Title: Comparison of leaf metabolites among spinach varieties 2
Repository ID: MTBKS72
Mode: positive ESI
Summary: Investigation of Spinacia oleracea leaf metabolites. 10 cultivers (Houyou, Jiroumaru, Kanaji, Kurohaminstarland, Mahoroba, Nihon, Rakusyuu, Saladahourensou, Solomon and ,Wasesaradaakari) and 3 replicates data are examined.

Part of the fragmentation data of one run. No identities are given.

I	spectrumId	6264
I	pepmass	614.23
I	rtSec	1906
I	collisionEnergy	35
467.25 <100>
595.88 <28>
596.68 <22>
567.12 <20>
452.25 <17>
590.91 <16>
401.28 <16>
539.33 <13>
451.25 <12>
591.58 <12>
399.50 <11>
493.31 <10>
530.86 <9>
439.24 <9>
448.30 <9>
333.53 <9>
400.34 <8>
604.80 <7>
END

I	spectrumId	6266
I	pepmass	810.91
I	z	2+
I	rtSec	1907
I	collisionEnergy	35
736.62 <100>
680.09 <54>
1164.59 <17>
722.64 <14>
787.87 <13>
793.38 <12>
666.11 <12>
788.54 <10>
1165.56 <10>
737.42 <9>
1221.56 <7>
1065.45 <7>
801.73 <5>
727.71 <4>
1066.52 <4>
END

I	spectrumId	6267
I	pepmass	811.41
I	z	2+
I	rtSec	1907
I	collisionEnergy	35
736.77 <100>
680.20 <50>
788.23 <21>
737.57 <21>
666.23 <13>
1165.58 <13>
680.94 <12>
723.25 <12>
1164.59 <10>
793.75 <9>
1066.46 <7>
1222.63 <6>
788.98 <6>
802.03 <6>
1065.49 <6>
1221.63 <5>
722.50 <5>
1166.54 <5>
END

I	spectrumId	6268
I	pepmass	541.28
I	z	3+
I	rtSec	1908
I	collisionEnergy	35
736.78 <100>
491.54 <14>
509.93 <11>
737.41 <10>
525.90 <6>
680.30 <5>
END

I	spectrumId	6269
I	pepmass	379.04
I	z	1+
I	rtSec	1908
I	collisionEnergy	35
310.95 <100>
309.98 <32>
END

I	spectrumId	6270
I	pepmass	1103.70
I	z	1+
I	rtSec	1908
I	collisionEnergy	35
666.33 <100>
667.26 <70>
1085.62 <63>
665.55 <56>
648.32 <35>
1045.58 <31>
649.39 <27>
1012.75 <20>
486.33 <18>
608.32 <17>
972.59 <14>
647.44 <12>
487.22 <11>
1084.52 <11>
990.33 <10>
894.31 <9>
485.34 <9>
339.13 <9>
END

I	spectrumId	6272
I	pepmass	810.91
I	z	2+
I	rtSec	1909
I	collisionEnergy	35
736.38 <100>
737.02 <86>
679.94 <60>
680.59 <32>
788.11 <29>
1164.57 <27>
665.98 <21>
722.66 <19>
1165.66 <17>
793.22 <17>
1221.56 <12>
1065.51 <12>
801.85 <8>
994.45 <6>
788.97 <6>
727.42 <6>
1066.53 <6>
794.01 <5>
END

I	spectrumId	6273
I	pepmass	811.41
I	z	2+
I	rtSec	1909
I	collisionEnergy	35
737.04 <100>
680.16 <58>
736.36 <44>
788.16 <20>
666.12 <19>
1165.47 <19>
722.78 <15>
1164.52 <15>
680.98 <15>
793.55 <10>
1222.57 <9>
789.00 <7>
1066.54 <7>
1065.45 <7>
1221.55 <6>
801.77 <6>
994.54 <5>
727.76 <5>
END

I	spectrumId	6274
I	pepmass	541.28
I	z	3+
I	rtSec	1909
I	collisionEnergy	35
736.81 <100>
491.52 <14>
509.88 <10>
737.45 <4>
680.37 <4>
525.96 <4>
END

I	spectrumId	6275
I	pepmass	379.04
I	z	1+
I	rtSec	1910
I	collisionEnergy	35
310.96 <100>
310.00 <32>
END

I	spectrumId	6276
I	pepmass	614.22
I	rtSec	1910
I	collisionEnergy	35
596.22 <100>
597.05 <60>
399.35 <18>
401.21 <17>
452.40 <17>
400.35 <17>
448.63 <16>
581.36 <16>
556.36 <15>
449.47 <15>
532.83 <10>
467.30 <10>
558.56 <9>
540.38 <9>
566.63 <9>
415.12 <9>
534.17 <8>
525.52 <8>
END

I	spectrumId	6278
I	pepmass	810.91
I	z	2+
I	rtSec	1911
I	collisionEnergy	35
736.60 <100>
679.83 <25>
680.47 <23>
1164.48 <16>
737.51 <11>
1165.45 <10>
787.88 <10>
788.53 <10>
1065.44 <9>
665.86 <8>
723.24 <8>
793.10 <7>
1221.61 <7>
722.44 <7>
666.49 <6>
801.73 <5>
1066.40 <5>
727.68 <5>
END

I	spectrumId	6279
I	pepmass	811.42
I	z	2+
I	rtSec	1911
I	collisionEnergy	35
736.90 <100>
680.23 <42>
1165.56 <14>
788.36 <14>
666.29 <13>
681.00 <12>
722.83 <12>
1164.53 <9>
1222.64 <8>
794.04 <8>
737.91 <7>
728.19 <6>
1066.51 <5>
1166.61 <4>
END

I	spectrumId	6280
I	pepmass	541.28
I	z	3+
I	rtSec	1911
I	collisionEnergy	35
736.86 <100>
491.59 <12>
510.00 <5>
680.34 <5>
498.15 <5>
526.04 <4>
END

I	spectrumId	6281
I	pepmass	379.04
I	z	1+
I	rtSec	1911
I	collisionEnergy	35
310.98 <100>
310.01 <29>
END

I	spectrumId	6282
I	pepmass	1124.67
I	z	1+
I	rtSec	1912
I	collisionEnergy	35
1066.62 <100>
1065.63 <73>
1106.63 <25>
1105.63 <18>
995.68 <7>
994.66 <5>
1096.68 <4>
1038.59 <4>
END

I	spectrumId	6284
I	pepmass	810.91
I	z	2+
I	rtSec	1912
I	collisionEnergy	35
736.37 <100>
680.04 <86>
737.02 <78>
1164.57 <26>
666.09 <23>
787.92 <22>
722.60 <21>
788.60 <15>
1221.68 <13>
793.56 <13>
1065.56 <13>
680.92 <12>
1165.63 <12>
727.84 <10>
1222.63 <8>
801.84 <8>
994.44 <7>
1066.51 <6>
END

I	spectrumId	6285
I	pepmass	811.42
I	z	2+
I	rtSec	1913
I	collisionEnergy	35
736.75 <100>
680.20 <47>
737.64 <23>
788.56 <20>
1165.51 <14>
680.99 <12>
666.08 <11>
722.75 <11>
1164.55 <11>
793.39 <8>
1066.48 <6>
1065.48 <6>
1222.67 <6>
1166.53 <6>
794.21 <5>
723.60 <5>
1221.68 <4>
END

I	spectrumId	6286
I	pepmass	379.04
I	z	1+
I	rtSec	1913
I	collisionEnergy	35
310.96 <100>
309.97 <32>
END

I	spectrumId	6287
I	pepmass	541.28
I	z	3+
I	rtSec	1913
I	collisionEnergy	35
736.83 <100>
491.61 <14>
737.44 <10>
509.88 <9>
525.87 <7>
680.26 <6>
END

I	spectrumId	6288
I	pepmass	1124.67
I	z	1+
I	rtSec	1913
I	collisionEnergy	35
1066.65 <100>
1065.69 <68>
1106.69 <27>
1105.67 <13>
995.67 <7>
994.53 <5>
END

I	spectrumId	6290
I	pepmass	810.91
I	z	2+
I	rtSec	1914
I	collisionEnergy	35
736.42 <100>
737.11 <79>
680.51 <46>
679.83 <45>
1164.56 <29>
722.59 <26>
788.67 <21>
666.08 <20>
1221.60 <17>
1165.54 <16>
793.67 <16>
787.93 <16>
1065.44 <14>
727.71 <8>
994.41 <7>
1222.62 <7>
801.72 <7>
1066.46 <7>
END

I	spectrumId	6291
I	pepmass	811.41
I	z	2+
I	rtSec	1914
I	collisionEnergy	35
736.72 <100>
680.20 <52>
737.48 <26>
1165.51 <17>
788.32 <16>
680.97 <15>
722.83 <13>
1164.54 <12>
666.18 <11>
793.67 <9>
1222.58 <9>
788.97 <8>
1166.56 <6>
801.88 <5>
1065.51 <5>
728.56 <5>
802.54 <5>
1066.53 <5>
END

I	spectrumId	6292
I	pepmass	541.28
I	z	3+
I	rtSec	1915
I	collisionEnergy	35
736.82 <100>
491.65 <12>
737.48 <11>
509.98 <8>
525.88 <7>
680.36 <5>
END

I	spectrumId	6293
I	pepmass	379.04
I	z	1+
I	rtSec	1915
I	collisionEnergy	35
311.00 <100>
309.99 <28>
END

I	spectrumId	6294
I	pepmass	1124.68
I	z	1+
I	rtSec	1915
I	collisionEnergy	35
1066.64 <100>
1065.64 <63>
1106.68 <25>
1105.64 <14>
995.65 <7>
994.58 <6>
1038.60 <4>
END

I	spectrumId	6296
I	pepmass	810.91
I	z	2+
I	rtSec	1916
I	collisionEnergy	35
736.58 <100>
680.07 <52>
788.14 <18>
1164.58 <17>
737.42 <16>
722.44 <10>
666.03 <10>
1065.51 <9>
793.60 <9>
1221.56 <9>
1165.56 <8>
723.17 <8>
727.75 <7>
680.93 <6>
1066.54 <5>
1222.65 <5>
END

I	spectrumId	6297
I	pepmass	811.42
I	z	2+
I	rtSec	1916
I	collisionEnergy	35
736.73 <100>
680.22 <46>
737.49 <29>
1165.55 <19>
788.30 <16>
722.82 <15>
680.97 <12>
666.22 <11>
793.68 <9>
1164.52 <9>
789.08 <9>
1066.49 <7>
1222.49 <6>
802.19 <6>
1065.52 <5>
1221.63 <4>
1166.54 <4>
END

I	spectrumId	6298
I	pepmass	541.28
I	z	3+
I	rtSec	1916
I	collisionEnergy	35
736.80 <100>
491.50 <11>
509.87 <10>
525.81 <6>
END

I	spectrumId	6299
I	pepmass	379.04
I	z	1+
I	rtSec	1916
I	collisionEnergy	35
311.00 <100>
310.00 <30>
END

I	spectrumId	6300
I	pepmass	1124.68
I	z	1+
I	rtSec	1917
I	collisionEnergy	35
1066.65 <100>
1065.79 <37>
1106.71 <24>
995.53 <8>
1105.71 <8>
END

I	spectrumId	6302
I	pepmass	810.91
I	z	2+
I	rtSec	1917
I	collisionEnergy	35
736.37 <100>
737.01 <84>
680.08 <72>
1164.55 <29>
666.10 <23>
1065.53 <17>
1165.56 <16>
788.64 <14>
787.91 <14>
793.17 <12>
1221.68 <11>
723.03 <10>
722.42 <9>
1066.58 <8>
727.71 <7>
680.91 <7>
994.46 <6>
1222.71 <5>
END

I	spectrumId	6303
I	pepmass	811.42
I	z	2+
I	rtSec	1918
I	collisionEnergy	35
736.75 <100>
680.16 <50>
788.27 <21>
737.44 <16>
722.82 <15>
681.01 <14>
1165.58 <13>
1164.62 <13>
666.18 <12>
793.60 <11>
1065.49 <9>
1066.55 <7>
801.85 <7>
1166.63 <6>
1222.56 <6>
667.03 <5>
789.06 <5>
738.05 <4>
END

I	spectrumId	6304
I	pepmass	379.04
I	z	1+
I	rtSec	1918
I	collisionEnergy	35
311.05 <100>
310.05 <33>
END

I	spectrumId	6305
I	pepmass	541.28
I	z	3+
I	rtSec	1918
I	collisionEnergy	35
736.90 <100>
491.64 <9>
510.02 <6>
526.00 <4>
END

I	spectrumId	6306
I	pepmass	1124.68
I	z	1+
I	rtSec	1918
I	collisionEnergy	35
1066.65 <100>
1065.70 <69>
1106.70 <26>
1105.71 <14>
994.60 <6>
995.63 <6>
1096.74 <4>
END

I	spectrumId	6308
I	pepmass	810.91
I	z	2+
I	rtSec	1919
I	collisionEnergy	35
736.55 <100>
680.46 <24>
679.81 <24>
1164.56 <18>
722.58 <13>
737.52 <12>
666.10 <11>
787.90 <11>
788.58 <9>
1065.47 <9>
1165.56 <9>
793.56 <7>
1221.52 <7>
727.81 <5>
1222.56 <4>
792.91 <4>
END

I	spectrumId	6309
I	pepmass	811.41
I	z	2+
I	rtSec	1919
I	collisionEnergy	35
737.06 <100>
680.50 <39>
736.33 <37>
679.87 <23>
1164.61 <18>
788.54 <18>
1165.59 <16>
793.62 <14>
723.08 <14>
666.18 <11>
1222.62 <7>
1065.46 <7>
1221.75 <6>
1066.50 <6>
801.83 <6>
1166.66 <5>
787.83 <4>
722.45 <4>
END

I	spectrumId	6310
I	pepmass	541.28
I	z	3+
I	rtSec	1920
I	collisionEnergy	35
736.81 <100>
491.61 <13>
509.88 <10>
680.16 <6>
525.75 <4>
END

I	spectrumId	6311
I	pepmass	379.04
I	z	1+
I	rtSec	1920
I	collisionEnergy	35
311.00 <100>
310.02 <28>
END

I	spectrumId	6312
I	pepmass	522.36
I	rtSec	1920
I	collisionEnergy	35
504.37 <100>
184.15 <33>
346.16 <15>
345.03 <6>
END

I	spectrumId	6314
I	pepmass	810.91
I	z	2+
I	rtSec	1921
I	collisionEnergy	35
736.58 <100>
679.86 <31>
680.53 <26>
1164.50 <17>
787.82 <12>
788.49 <12>
666.08 <12>
1165.54 <11>
793.26 <11>
737.45 <9>
722.46 <9>
723.07 <8>
1065.43 <8>
1221.56 <7>
994.51 <4>
1222.59 <4>
END

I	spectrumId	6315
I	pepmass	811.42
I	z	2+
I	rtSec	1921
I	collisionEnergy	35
736.67 <100>
680.17 <47>
737.45 <24>
788.66 <20>
666.25 <20>
1164.54 <13>
1165.52 <13>
681.02 <12>
787.78 <12>
723.09 <9>
802.04 <8>
793.16 <7>
1065.62 <6>
1221.54 <6>
1222.53 <6>
1066.48 <5>
1166.47 <5>
722.40 <5>
END

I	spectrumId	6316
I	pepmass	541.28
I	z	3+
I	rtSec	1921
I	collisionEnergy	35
736.95 <100>
736.29 <58>
509.89 <13>
491.66 <12>
680.11 <6>
491.04 <6>
525.99 <5>
END

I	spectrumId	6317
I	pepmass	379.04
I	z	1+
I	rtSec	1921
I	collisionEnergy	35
311.01 <100>
309.98 <32>
END

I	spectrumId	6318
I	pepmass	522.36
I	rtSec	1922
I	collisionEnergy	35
504.38 <100>
184.15 <35>
346.16 <16>
345.11 <6>
347.17 <5>
END

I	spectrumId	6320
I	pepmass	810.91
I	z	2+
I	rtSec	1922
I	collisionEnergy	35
736.58 <100>
680.45 <33>
679.82 <32>
788.14 <19>
1164.51 <16>
666.08 <16>
737.42 <13>
1165.54 <12>
722.67 <11>
1221.61 <7>
1065.51 <7>
793.22 <7>
727.83 <5>
1066.63 <5>
801.74 <5>
994.36 <4>
END

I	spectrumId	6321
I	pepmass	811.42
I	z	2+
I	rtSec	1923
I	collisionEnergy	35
737.00 <100>
680.16 <52>
736.35 <36>
788.29 <21>
681.03 <17>
1165.52 <15>
722.77 <14>
1164.58 <13>
666.52 <11>
1222.56 <9>
793.25 <7>
1066.52 <7>
1065.52 <7>
801.83 <6>
789.03 <6>
794.03 <6>
737.98 <6>
1221.66 <5>
END

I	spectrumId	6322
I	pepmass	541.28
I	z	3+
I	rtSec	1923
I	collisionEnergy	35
736.89 <100>
491.52 <8>
509.88 <8>
680.30 <6>
526.00 <6>
498.14 <5>
END

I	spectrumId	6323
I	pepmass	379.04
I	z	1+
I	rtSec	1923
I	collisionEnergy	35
311.04 <100>
310.14 <38>
END

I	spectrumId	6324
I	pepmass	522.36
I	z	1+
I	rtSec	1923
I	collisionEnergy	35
504.50 <100>
184.09 <36>
346.08 <14>
345.13 <5>
END

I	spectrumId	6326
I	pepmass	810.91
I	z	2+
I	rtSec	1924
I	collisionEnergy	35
736.57 <100>
680.16 <53>
1164.54 <18>
788.14 <16>
722.62 <12>
666.14 <12>
1165.54 <11>
737.43 <10>
1065.46 <9>
793.56 <8>
727.70 <6>
1221.53 <5>
788.94 <5>
1222.53 <5>
994.43 <5>
1066.53 <5>
801.79 <4>
END

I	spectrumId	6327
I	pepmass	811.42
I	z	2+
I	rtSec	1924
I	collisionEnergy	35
736.65 <100>
680.51 <42>
737.47 <26>
679.81 <23>
788.22 <19>
1164.51 <15>
1165.52 <14>
666.08 <10>
801.87 <8>
723.12 <8>
794.07 <7>
1066.49 <6>
1222.72 <6>
722.37 <6>
1065.46 <6>
789.10 <5>
793.24 <5>
727.71 <5>
END

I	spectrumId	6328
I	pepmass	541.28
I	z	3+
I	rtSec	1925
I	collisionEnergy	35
736.87 <100>
491.57 <17>
509.94 <9>
525.95 <7>
END

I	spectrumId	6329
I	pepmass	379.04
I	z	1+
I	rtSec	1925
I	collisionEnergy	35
310.98 <100>
310.02 <33>
END

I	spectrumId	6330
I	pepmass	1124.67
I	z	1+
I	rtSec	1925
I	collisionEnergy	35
1066.66 <100>
1065.70 <95>
1106.66 <26>
1105.71 <21>
995.59 <8>
994.54 <7>
1038.62 <4>
END

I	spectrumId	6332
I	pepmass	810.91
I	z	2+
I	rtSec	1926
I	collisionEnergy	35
736.40 <100>
680.04 <79>
737.01 <78>
788.12 <27>
1164.54 <22>
666.29 <22>
722.72 <21>
1165.50 <15>
1221.61 <12>
1065.48 <10>
793.65 <10>
681.02 <8>
1222.60 <7>
994.39 <6>
671.30 <6>
788.99 <6>
1066.40 <5>
801.74 <4>
END

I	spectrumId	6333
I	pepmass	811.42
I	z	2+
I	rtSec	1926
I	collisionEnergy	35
737.07 <100>
736.28 <52>
680.50 <43>
679.84 <28>
1165.47 <21>
1164.56 <19>
788.67 <16>
666.15 <14>
723.04 <12>
788.05 <12>
794.12 <11>
802.10 <10>
1065.51 <10>
1222.62 <8>
1221.63 <7>
722.40 <6>
1066.53 <6>
793.14 <5>
END

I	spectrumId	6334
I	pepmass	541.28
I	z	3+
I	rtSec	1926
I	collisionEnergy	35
736.75 <100>
491.53 <15>
737.53 <11>
509.86 <10>
525.89 <9>
497.99 <6>
END

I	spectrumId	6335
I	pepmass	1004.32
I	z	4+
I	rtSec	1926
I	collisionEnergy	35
957.55 <100>
1049.98 <84>
906.93 <65>
1170.04 <56>
1141.79 <53>
1100.58 <50>
1136.12 <47>
871.48 <39>
837.30 <38>
943.83 <34>
984.57 <28>
1063.60 <22>
1205.62 <22>
958.17 <20>
1170.75 <20>
1241.28 <17>
828.17 <16>
765.68 <16>
END
